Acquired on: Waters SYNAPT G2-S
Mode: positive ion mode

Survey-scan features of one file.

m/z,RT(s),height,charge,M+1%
114.162,763,5.6e2,-,-
113.939,763,5.4e2,-,-
182.593,764,8.7e2,-,-
115.603,764,8.1e2,-,-
182.609,764,7.5e2,-,-
113.978,764,7.4e2,-,-
180.365,764,6.9e2,-,-
180.455,764,6.6e2,-,-
116.724,764,5.2e2,-,-
155.070,764,5.1e2,-,-
180.975,764,4.9e2,-,-
114.098,765,1.2e3,-,-
182.729,765,1.0e3,-,-
180.343,765,4.8e2,-,-
115.275,766,9.5e2,-,-
114.183,766,8.1e2,-,-
115.950,766,7.5e2,-,-
116.317,766,7.1e2,-,-
182.179,766,5.6e2,-,-
143.030,766,5.2e2,-,-
114.026,767,9.8e2,-,-
113.983,767,7.9e2,-,-
114.158,767,7.4e2,-,-
115.595,767,5.2e2,-,-
259.117,767,4.9e2,-,-
114.039,768,9.6e2,-,-
115.767,768,9.4e2,-,-
113.970,768,8.9e2,-,-
180.443,768,7.4e2,-,-
638.301,768,6.6e2,-,-
115.914,768,5.9e2,-,-
114.210,768,5.8e2,-,-
115.330,768,5.1e2,-,-
722.159,769,1.1e3,-,-
114.062,769,7.7e2,-,-
182.739,769,6.6e2,-,-
115.855,769,6.4e2,-,-
182.558,769,5.7e2,-,-
659.229,769,5.5e2,-,-
115.487,769,5.0e2,-,-
